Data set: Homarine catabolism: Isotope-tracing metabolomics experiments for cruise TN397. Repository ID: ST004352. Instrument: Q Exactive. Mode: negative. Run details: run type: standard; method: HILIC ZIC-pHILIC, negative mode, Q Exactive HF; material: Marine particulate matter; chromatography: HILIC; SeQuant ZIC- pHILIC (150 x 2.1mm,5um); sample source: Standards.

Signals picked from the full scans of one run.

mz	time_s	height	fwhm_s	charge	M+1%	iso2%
157.0114	1350	5.4e4	33	-	-	-
96.9763	1350	4.8e4	12	-	-	-
249.9704	1350	4.8e4	43	-	-	-
153.0662	1350	4.1e4	24	-	-	-
157.0862	1350	4.1e4	6	-	-	-
115.0042	1350	4.1e4	15	-	-	-
112.0142	1352	6.3e4	24	-	-	-
155.0355	1352	5.1e4	28	-	-	-
76.9688	1353	4.1e4	8	-	-	-
93.0194	1354	5.6e4	18	-	-	-
228.0697	1354	5.4e4	14	-	-	-
113.0233	1354	5.0e4	31	-	-	-
99.0553	1356	5.2e4	46	-	-	-
214.0803	1359	9.4e4	16	-	-	-
98.9657	1359	6.1e4	49	-	-	-
121.0591	1360	4.7e4	13	-	-	-
76.9902	1362	5.0e5	252	-	-	-
61.0167	1362	1.1e5	9	-	-	-
61.0105	1362	7.4e4	9	-	-	-
103.0390	1362	6.0e4	26	-	-	-
61.0273	1363	9.1e4	14	-	-	-
141.0006	1364	6.8e4	84	-	-	-
114.0550	1364	4.7e4	37	-	-	-
157.0114	1365	4.4e4	12	-	-	-
76.9688	1366	4.2e4	9	-	-	-
61.0018	1369	2.5e5	7	-	-	-
106.0162	1370	4.8e4	11	-	-	-
199.1700	1370	4.4e4	26	-	-	-
61.0168	1371	1.4e5	15	-	-	-
83.0321	1371	4.4e4	20	-	-	-
213.0737	1374	8.1e4	15	-	-	-
220.0839	1374	5.5e4	7	-	-	-
200.0939	1374	5.2e4	19	-	-	-
183.0670	1375	7.8e4	9	-	-	-
91.0389	1377	6.6e4	49	-	-	-
121.0591	1377	5.1e4	12	-	-	-
76.9902	1378	5.3e5	9	-	-	-
99.0189	1379	4.5e5	30	-	-	-
107.0433	1379	4.2e5	198	-	-	-
61.0013	1379	3.4e5	9	-	-	-
147.0668	1379	2.9e5	61	-	-	-
144.0559	1379	1.7e5	45	-	-	-
173.0827	1379	1.6e5	6	-	-	-
137.0459	1379	1.2e5	27	-	-	-
119.0605	1379	1.1e5	5	-	-	-
108.0386	1379	1.0e5	6	-	-	-
133.0591	1379	9.4e4	35	-	-	-
228.0888	1379	7.7e4	26	-	-	-
204.0888	1379	6.9e4	21	-	-	-
143.0705	1379	6.1e4	75	-	-	-
118.0037	1379	5.9e4	4	-	-	-
131.9906	1379	5.2e4	13	-	-	-
230.1047	1379	5.2e4	10	-	-	-
192.0775	1379	5.1e4	22	-	-	-
196.0625	1379	4.7e4	16	-	-	-
163.0506	1379	4.5e4	12	-	-	-
178.0729	1379	4.2e4	7	-	-	-
61.0270	1380	9.3e4	20	-	-	-
167.0568	1380	7.0e4	36	-	-	-
232.0839	1380	5.3e4	14	-	-	-
100.9982	1380	5.1e4	33	-	-	-
139.0616	1380	4.7e4	11	-	-	-
146.0463	1380	4.5e4	15	-	-	-
84.0444	1382	5.7e4	6	-	-	-
103.0291	1384	4.9e4	10	-	-	-
99.0553	1385	6.1e4	3	-	-	-
185.0464	1386	5.8e4	30	-	-	-
226.0734	1388	4.2e4	11	-	-	-
122.0713	1390	5.5e4	37	-	-	-
117.0033	1390	5.2e4	15	-	-	-
174.9404	1390	4.4e4	7	-	-	-
222.9297	1391	6.0e4	155	-	-	-
84.0444	1391	5.2e4	4	-	-	-
61.0091	1391	5.0e4	7	-	-	-
77.0134	1391	4.2e4	7	-	-	-
103.0390	1392	6.5e4	22	-	-	-
196.0724	1392	4.7e4	7	-	-	-
109.9410	1392	4.2e4	6	-	-	-
107.0369	1394	5.4e4	11	-	-	-
125.0711	1394	4.7e4	34	-	-	-
157.0112	1394	4.5e4	7	-	-	-
61.0361	1396	7.8e4	30	-	-	-
135.9818	1396	5.0e4	10	-	-	-
117.0200	1398	1.7e5	11	-	-	-
181.0726	1398	7.9e4	18	-	-	-
164.0571	1398	6.3e4	15	-	-	-
209.0677	1398	5.5e4	7	-	-	-
146.0463	1398	4.4e4	23	-	-	-
93.0196	1399	8.6e4	48	-	-	-
68.0243	1399	7.3e4	35	-	-	-
207.0884	1399	7.0e4	41	-	-	-
163.0506	1399	6.1e4	13	-	-	-
164.0653	1399	6.1e4	12	-	-	-
63.9614	1399	5.6e4	6	-	-	-
226.9367	1399	4.5e4	20	-	-	-
98.0430	1400	5.7e4	6	-	-	-
200.0938	1400	4.9e4	5	-	-	-
174.0302	1400	4.5e4	17	-	-	-
122.0714	1401	4.3e4	6	-	-	-
61.0040	1403	5.0e4	11	-	-	-
103.0139	1404	5.4e4	13	-	-	-
176.0823	1404	5.1e4	69	-	-	-
164.9388	1405	8.2e4	77	-	-	-
203.0935	1406	6.8e4	30	-	-	-
207.9529	1406	4.5e4	14	-	-	-
115.0058	1406	4.2e4	12	-	-	-
153.0411	1407	6.7e4	14	-	-	-
96.0318	1407	6.5e4	18	-	-	-
208.0726	1407	4.6e4	6	-	-	-
139.0617	1407	4.5e4	20	-	-	-
126.0299	1407	1.7e5	20	-	-	-
208.9497	1407	6.7e4	16	-	-	-
61.0037	1411	5.6e4	11	-	-	-
116.9275	1412	4.4e5	84	-	-	-
125.0711	1412	5.3e4	8	-	-	-
61.0065	1412	5.0e4	26	-	-	-
117.9277	1413	6.8e4	26	-	-	-
93.0209	1414	5.1e4	11	-	-	-
127.0140	1415	1.0e5	23	-	-	-
124.0140	1416	8.9e4	5	-	-	-
158.0716	1416	5.3e4	8	-	-	-
132.0302	1416	4.3e4	8	-	-	-
61.0360	1418	7.1e4	11	-	-	-
178.0728	1418	6.8e4	6	-	-	-
106.0160	1419	5.9e4	11	-	-	-
148.0621	1419	4.9e4	14	-	-	-
63.9613	1419	4.8e4	7	-	-	-
137.0711	1419	4.6e4	13	-	-	-
169.0613	1419	4.4e4	6	-	-	-
207.9529	1419	5.2e4	7	-	-	-
126.0552	1419	4.5e4	6	-	-	-
103.0026	1419	4.4e4	10	-	-	-
144.0195	1420	6.6e4	42	-	-	-
148.0144	1420	5.2e4	29	-	-	-
246.0998	1420	5.1e4	12	-	-	-
220.0838	1421	6.7e4	13	-	-	-
111.9880	1421	6.2e4	29	-	-	-
145.0399	1421	5.1e4	14	-	-	-
138.0381	1421	5.0e4	12	-	-	-
151.0140	1421	4.8e4	8	-	-	-
157.0861	1421	4.3e4	7	-	-	-
185.0826	1421	4.2e4	9	-	-	-
61.0169	1422	1.2e5	11	-	-	-
91.0389	1422	5.5e4	42	-	-	-
157.0114	1422	5.2e4	9	-	-	-
68.9953	1422	5.1e4	16	-	-	-
208.9496	1422	4.9e4	13	-	-	-
207.0522	1422	4.8e4	10	-	-	-
129.0912	1423	1.7e5	293	-	-	-
184.0723	1423	5.5e4	6	-	-	-
104.0342	1423	4.7e4	6	-	-	-
122.0431	1425	6.1e4	15	-	-	-
165.0492	1425	5.3e4	7	-	-	-
93.0003	1426	6.7e4	28	-	-	-
156.9424	1426	5.3e4	14	-	-	-
159.0405	1426	4.1e4	13	-	-	-
124.0576	1427	6.6e4	14	-	-	-
82.9599	1427	6.3e4	26	-	-	-
112.9845	1428	3.0e5	280	-	-	-
138.9136	1428	4.5e4	12	-	-	-
124.0142	1429	1.1e5	14	-	-	-
197.0676	1429	4.3e4	7	-	-	-
84.0273	1430	2.1e5	29	-	-	-
115.0058	1430	4.9e4	11	-	-	-
223.0834	1430	4.8e4	27	-	-	-
130.0500	1430	4.7e4	7	-	-	-
89.0134	1431	2.3e5	64	-	-	-
191.0934	1431	6.0e4	51	-	-	-
214.0809	1431	5.2e4	18	-	-	-
119.0241	1432	5.4e5	38	1	11	-
124.0580	1432	6.2e4	17	-	-	-
61.9883	1433	1.3e5	11	-	-	-
144.9910	1433	5.9e4	12	-	-	-
94.0399	1434	1.2e5	33	-	-	-
161.0349	1434	7.6e4	35	-	-	-
61.0043	1434	7.0e4	17	-	-	-
82.9598	1434	6.7e4	24	-	-	-
155.0356	1434	5.8e4	10	-	-	-
206.0567	1434	4.6e4	5	-	-	-
75.0270	1434	4.4e4	9	-	-	-
127.0391	1434	6.5e4	10	-	-	-
178.0729	1435	7.2e4	23	-	-	-
145.0400	1435	6.5e4	13	-	-	-
162.0778	1435	6.5e4	46	-	-	-
91.0120	1435	4.1e4	8	-	-	-
95.9791	1436	5.4e4	18	-	-	-
61.9982	1437	1.3e5	21	-	-	-
128.0455	1437	8.2e4	28	-	-	-
97.0284	1437	6.6e4	7	-	-	-
176.0653	1437	5.7e4	32	-	-	-
156.0559	1437	4.8e4	15	-	-	-
123.0302	1438	1.3e5	15	-	-	-
124.0142	1438	1.1e5	7	-	-	-
207.0885	1438	8.4e4	35	-	-	-
117.0296	1438	7.6e4	18	-	-	-
185.0464	1438	7.1e4	10	-	-	-
108.0080	1438	4.1e4	26	-	-	-
135.0303	1439	2.4e5	51	-	-	-
124.0394	1440	9.8e4	43	-	-	-
215.0571	1440	5.8e4	8	-	-	-
